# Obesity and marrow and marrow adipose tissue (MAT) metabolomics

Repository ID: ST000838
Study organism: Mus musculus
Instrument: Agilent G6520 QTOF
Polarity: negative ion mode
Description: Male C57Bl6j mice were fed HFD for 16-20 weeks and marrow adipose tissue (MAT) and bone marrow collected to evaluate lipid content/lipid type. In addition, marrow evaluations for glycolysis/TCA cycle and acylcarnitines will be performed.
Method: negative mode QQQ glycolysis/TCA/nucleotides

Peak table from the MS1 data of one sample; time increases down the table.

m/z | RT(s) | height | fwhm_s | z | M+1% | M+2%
447.265 | 979 | 1.1e3 | 6 | - | - | -
514.296 | 979 | 9.7e2 | 18 | - | - | -
519.280 | 979 | 8.1e2 | 9 | - | - | -
311.910 | 980 | 2.1e3 | 196 | - | - | -
458.228 | 980 | 9.7e2 | 19 | - | - | -
346.096 | 980 | 9.2e2 | 14 | - | - | -
331.108 | 981 | 1.8e3 | 34 | - | - | -
221.845 | 981 | 1.4e3 | 57 | - | - | -
270.901 | 981 | 1.3e3 | 10 | - | - | -
358.161 | 981 | 8.0e2 | 21 | - | - | -
257.926 | 982 | 1.5e3 | 10 | - | - | -
248.045 | 982 | 1.4e3 | 43 | - | - | -
341.035 | 982 | 1.4e3 | 53 | - | - | -
446.246 | 982 | 1.3e3 | 13 | - | - | -
372.139 | 982 | 1.0e3 | 109 | - | - | -
289.107 | 982 | 1.0e3 | 19 | - | - | -
303.149 | 982 | 1.0e3 | 8 | - | - | -
291.106 | 982 | 9.5e2 | 6 | - | - | -
505.281 | 983 | 1.8e3 | 136 | - | - | -
256.239 | 983 | 1.6e3 | 88 | - | - | -
671.338 | 983 | 1.5e3 | 195 | - | - | -
128.036 | 983 | 8.2e2 | 18 | - | - | -
235.926 | 983 | 8.1e2 | 10 | - | - | -
329.932 | 983 | 8.1e2 | 9 | - | - | -
194.910 | 984 | 1.6e3 | 31 | - | - | -
419.220 | 984 | 1.4e3 | 30 | - | - | -
260.922 | 984 | 9.5e2 | 44 | - | - | -
500.267 | 984 | 8.3e2 | 36 | - | - | -
431.184 | 985 | 9.8e2 | 42 | - | - | -
502.265 | 986 | 1.5e3 | 19 | - | - | -
389.130 | 986 | 1.4e3 | 24 | - | - | -
499.285 | 986 | 1.3e3 | 8 | - | - | -
637.351 | 986 | 1.1e3 | 9 | - | - | -
464.269 | 986 | 1.1e3 | 68 | - | - | -
579.329 | 986 | 9.0e2 | 33 | - | - | -
450.308 | 986 | 8.2e2 | 18 | - | - | -
130.994 | 987 | 1.9e3 | 52 | - | - | -
347.097 | 987 | 1.8e3 | 10 | - | - | -
416.271 | 987 | 1.3e3 | 240 | - | - | -
418.232 | 987 | 1.2e3 | 72 | - | - | -
475.286 | 987 | 1.0e3 | 8 | - | - | -
380.976 | 987 | 8.4e2 | 46 | - | - | -
337.902 | 988 | 1.7e3 | 62 | - | - | -
546.316 | 988 | 9.2e2 | 39 | - | - | -
518.283 | 988 | 7.9e2 | 32 | - | - | -
310.108 | 989 | 9.2e2 | 14 | - | - | -
477.272 | 989 | 8.5e2 | 16 | - | - | -
729.365 | 989 | 8.2e2 | 22 | - | - | -
543.289 | 989 | 8.1e2 | 10 | - | - | -
299.822 | 990 | 1.7e3 | 140 | - | - | -
289.117 | 990 | 1.3e3 | 6 | - | - | -
233.105 | 990 | 9.9e2 | 33 | - | - | -
347.092 | 991 | 1.9e3 | 39 | 1 | 25 | -
338.899 | 991 | 1.3e3 | 213 | - | - | -
390.131 | 991 | 1.2e3 | 49 | - | - | -
261.132 | 991 | 1.1e3 | 17 | - | - | -
663.351 | 991 | 1.1e3 | 69 | - | - | -
415.182 | 991 | 9.9e2 | 34 | - | - | -
661.369 | 991 | 9.2e2 | 13 | - | - | -
257.928 | 992 | 2.0e3 | 200 | - | - | -
316.065 | 992 | 1.9e3 | 202 | - | - | -
136.892 | 992 | 9.7e2 | 71 | - | - | -
499.278 | 992 | 9.6e2 | 8 | - | - | -
421.228 | 992 | 9.6e2 | 18 | - | - | -
506.291 | 992 | 8.9e2 | 69 | - | - | -
201.806 | 992 | 8.6e2 | 17 | - | - | -
219.847 | 993 | 1.9e3 | 160 | - | - | -
491.271 | 993 | 1.3e3 | 108 | - | - | -
174.058 | 993 | 8.3e2 | 9 | - | - | -
374.146 | 993 | 8.2e2 | 24 | - | - | -
665.341 | 993 | 7.9e2 | 56 | - | - | -
459.309 | 994 | 1.1e3 | 18 | - | - | -
440.875 | 994 | 9.2e2 | 81 | - | - | -
699.359 | 995 | 1.1e3 | 47 | 1 | 35 | -
445.241 | 995 | 9.6e2 | 13 | - | - | -
329.928 | 995 | 8.5e2 | 31 | - | - | -
329.096 | 996 | 1.6e3 | 28 | - | - | -
317.100 | 996 | 1.2e3 | 24 | - | - | -
348.881 | 996 | 1.1e3 | 23 | - | - | -
223.031 | 996 | 1.1e3 | 5 | - | - | -
728.158 | 996 | 9.9e2 | 11 | 1 | 45 | -
259.924 | 997 | 1.5e3 | 65 | - | - | -
270.938 | 997 | 1.1e3 | 34 | - | - | -
579.334 | 997 | 9.2e2 | 9 | - | - | -
474.259 | 997 | 1.3e3 | 16 | - | - | -
485.267 | 997 | 1.2e3 | 85 | - | - | -
328.963 | 997 | 8.3e2 | 39 | - | - | -
270.902 | 998 | 1.4e3 | 36 | - | - | -
637.347 | 998 | 1.1e3 | 48 | - | - | -
464.274 | 998 | 9.5e2 | 7 | - | - | -
368.887 | 998 | 8.6e2 | 62 | - | - | -
276.056 | 999 | 1.6e3 | 6 | - | - | -
212.932 | 999 | 1.5e3 | 56 | - | - | -
329.091 | 1000 | 1.6e3 | 9 | - | - | -
253.020 | 1000 | 1.5e3 | 11 | - | - | -
356.999 | 1000 | 1.0e3 | 45 | - | - | -
543.292 | 1000 | 9.2e2 | 28 | - | - | -
661.375 | 1000 | 8.7e2 | 46 | - | - | -
304.065 | 1001 | 1.3e3 | 49 | - | - | -
155.948 | 1001 | 1.2e3 | 92 | - | - | -
